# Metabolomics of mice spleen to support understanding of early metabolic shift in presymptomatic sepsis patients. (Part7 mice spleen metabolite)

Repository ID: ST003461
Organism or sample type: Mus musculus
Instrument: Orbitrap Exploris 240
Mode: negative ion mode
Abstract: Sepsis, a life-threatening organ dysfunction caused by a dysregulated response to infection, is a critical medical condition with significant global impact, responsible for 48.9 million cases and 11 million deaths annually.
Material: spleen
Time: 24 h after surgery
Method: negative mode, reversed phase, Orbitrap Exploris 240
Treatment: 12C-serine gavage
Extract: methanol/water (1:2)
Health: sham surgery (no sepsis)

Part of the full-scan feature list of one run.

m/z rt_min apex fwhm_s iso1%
470.249 7.10 7.4e4 6 -
528.305 7.10 6.4e4 3 -
639.279 7.10 6.1e4 3 -
227.093 7.11 2.3e5 3 -
261.134 7.11 2.2e5 3 -
702.347 7.12 3.8e5 3 40
271.166 7.12 1.7e5 3 -
776.893 7.12 9.3e4 3 91
698.848 7.13 6.8e4 2 47
243.124 7.15 5.7e4 5 -
372.214 7.16 3.4e5 3 -
126.881 7.16 2.0e5 27 -
486.207 7.16 1.9e5 3 -
101.981 7.16 5.6e4 35 -
69.594 7.18 7.1e4 3 -
239.093 7.19 2.6e5 3 -
376.224 7.19 1.4e5 3 -
490.217 7.19 7.6e4 3 -
289.934 7.19 6.9e4 19 -
227.894 7.20 2.7e5 22 -
441.309 7.20 1.1e5 3 -
213.915 7.21 1.4e5 21 -
248.904 7.21 9.3e4 21 -
169.925 7.21 7.9e4 20 -
133.907 7.21 5.8e4 14 -
215.869 7.22 4.5e5 20 -
137.899 7.22 2.6e5 34 -
149.887 7.22 1.2e5 23 -
197.890 7.22 9.1e4 25 -
205.840 7.22 8.7e4 19 -
125.873 7.23 4.4e5 19 -
127.870 7.23 2.9e5 19 -
167.928 7.23 2.0e5 23 -
155.874 7.23 1.7e5 27 -
193.877 7.23 1.3e5 23 -
157.872 7.23 1.1e5 21 -
201.889 7.23 1.1e5 20 -
243.890 7.23 1.1e5 23 -
807.901 7.23 1.0e5 3 86
224.895 7.23 9.8e4 19 -
207.837 7.23 8.9e4 19 -
203.886 7.23 7.6e4 20 -
91.912 7.23 5.9e4 21 -
158.908 7.23 5.5e4 20 -
217.866 7.24 3.3e5 20 -
132.868 7.24 1.5e5 33 -
211.098 7.24 1.5e5 5 -
183.005 7.24 1.4e5 3 -
123.902 7.24 7.8e4 23 -
157.900 7.24 6.2e4 20 -
185.082 7.25 9.7e4 5 -
148.879 7.25 7.9e4 20 -
725.407 7.26 1.5e5 3 -
674.410 7.26 8.5e4 3 -
243.124 7.26 6.8e4 3 -
249.032 7.26 6.4e4 3 -
390.240 7.26 5.8e4 3 -
309.963 7.28 4.2e5 3 14
299.935 7.28 2.0e5 3 -
301.932 7.28 9.7e4 3 -
238.875 7.28 6.9e4 20 -
647.391 7.28 6.3e4 3 -
332.020 7.29 1.3e5 3 -
125.097 7.29 1.2e5 3 -
223.028 7.29 1.1e5 3 -
270.020 7.29 6.9e4 3 -
321.991 7.29 6.8e4 3 -
299.096 7.29 6.3e4 3 -
287.107 7.30 1.9e5 3 -
339.956 7.30 1.6e5 3 -
571.297 7.30 7.5e4 3 -
241.119 7.31 9.8e4 3 -
202.091 7.31 6.0e4 3 -
348.051 7.33 2.0e5 3 -
338.023 7.33 1.4e5 3 -
362.031 7.33 6.6e4 3 -
402.261 7.34 2.2e5 3 18
356.255 7.34 2.0e5 3 -
392.232 7.34 1.8e5 3 -
470.249 7.34 1.7e5 3 -
419.251 7.34 6.2e4 3 -
145.087 7.35 6.6e4 3 -
214.145 7.36 1.7e5 3 -
400.170 7.36 1.0e5 3 -
332.183 7.36 9.3e4 3 -
303.145 7.36 6.3e4 3 -
298.214 7.39 4.7e5 3 15
334.190 7.39 4.1e5 3 18
253.192 7.39 2.6e5 3 17
357.196 7.39 1.3e5 3 -
236.096 7.40 2.3e5 3 -
255.062 7.40 1.1e5 3 -
371.255 7.40 6.0e4 3 -
223.028 7.41 1.4e5 3 -
385.962 7.41 9.8e4 3 -
518.320 7.42 2.5e5 3 27
287.198 7.42 2.3e5 3 -
570.321 7.42 1.4e5 2 -
185.082 7.42 1.1e5 4 -
514.307 7.42 8.8e4 2 -
501.330 7.43 5.0e5 3 29
491.301 7.43 3.2e5 3 28
455.324 7.43 3.2e5 3 26
668.386 7.43 9.1e4 3 -
590.369 7.43 6.0e4 2 -
309.101 7.44 4.2e5 3 16
210.077 7.44 7.0e4 3 -
251.129 7.44 6.3e4 4 -
299.027 7.46 1.2e5 3 -
569.317 7.48 4.6e5 3 27
165.979 7.50 1.8e5 3 -
201.113 7.51 3.8e5 3 10
951.164 7.51 7.8e4 3 -
935.829 7.52 1.1e5 3 101
168.103 7.52 7.3e4 3 -
231.103 7.54 1.3e5 3 -
185.118 7.54 8.2e4 3 -
269.085 7.54 7.0e4 3 -
125.873 7.55 3.4e5 7 -
188.951 7.55 1.2e5 3 -
190.949 7.55 8.0e4 3 -
228.161 7.56 2.1e5 3 -
294.065 7.56 7.2e4 5 -
417.213 7.58 6.7e4 4 -
250.976 7.59 2.0e5 3 -
134.988 7.59 1.2e5 3 -
345.155 7.59 9.5e4 3 -
152.035 7.59 7.7e4 3 -
125.873 7.61 4.3e5 5 -
309.101 7.64 2.9e5 4 16
631.404 7.65 3.3e5 3 39
604.385 7.65 2.8e5 3 33
568.408 7.65 2.5e5 3 -
627.391 7.65 2.4e5 3 37
221.082 7.65 6.5e4 4 -
614.414 7.66 2.6e5 3 -
133.907 7.66 7.2e4 7 -
215.129 7.68 3.1e5 3 -
299.198 7.68 2.7e5 3 -
431.229 7.68 1.6e5 3 -
413.191 7.68 6.6e4 4 -
329.086 7.69 8.6e4 3 -
369.228 7.72 5.9e4 8 -
387.099 7.73 2.0e5 3 -
199.134 7.73 1.4e5 3 -
173.118 7.73 6.9e4 4 -
433.104 7.73 6.7e4 3 -
413.975 7.74 3.5e5 3 24
297.047 7.74 1.6e5 3 -
411.881 7.74 7.2e4 28 -
281.027 7.75 1.5e5 3 -
416.207 7.76 1.1e5 3 -
219.951 7.76 7.7e4 22 -
426.968 7.77 1.0e5 3 -
476.776 7.78 1.6e5 102 -
253.144 7.79 1.2e5 3 -
329.234 7.79 1.1e5 6 -
193.087 7.80 1.1e5 3 -
328.904 7.81 9.0e4 77 -
462.878 7.83 1.1e5 91 -
451.969 7.83 1.1e5 3 -
427.989 7.83 7.1e4 2 -
396.960 7.84 2.2e5 3 -
381.987 7.84 2.1e5 3 -
229.144 7.86 1.0e5 3 -
315.181 7.90 9.4e4 3 -
462.805 7.90 8.3e4 55 -
488.238 7.91 2.2e5 3 -
129.976 7.91 1.0e5 102 -
676.797 7.92 7.2e4 75 -
384.861 7.92 6.8e4 59 -
384.935 7.93 6.1e4 30 -
438.099 7.97 2.3e5 3 24
407.169 7.97 1.2e5 2 -
418.041 7.97 8.7e4 3 -
420.038 7.97 7.7e4 3 -
428.070 7.98 2.6e5 3 19
239.067 7.98 1.3e5 3 -
180.067 7.98 8.0e4 2 -
618.764 7.99 1.7e5 90 26
686.752 7.99 8.1e4 85 -
207.968 7.99 5.7e4 56 -
435.206 8.00 1.1e5 3 -
195.139 8.01 9.6e4 3 -
175.962 8.01 6.1e4 47 -
239.129 8.02 2.7e5 3 -
331.249 8.03 2.7e5 3 -
362.941 8.03 5.7e4 72 -
601.762 8.04 8.0e4 32 32
243.160 8.05 1.8e5 3 -
429.988 8.05 1.1e5 3 -
194.082 8.05 8.0e4 3 -
223.903 8.07 9.4e4 5 -
692.140 8.07 6.3e4 3 -
143.935 8.09 1.5e5 69 -
462.889 8.09 1.0e5 28 -
219.951 8.09 9.9e4 16 -
818.125 8.09 5.8e4 3 -
682.150 8.10 2.8e5 3 44
658.173 8.10 2.3e5 3 29
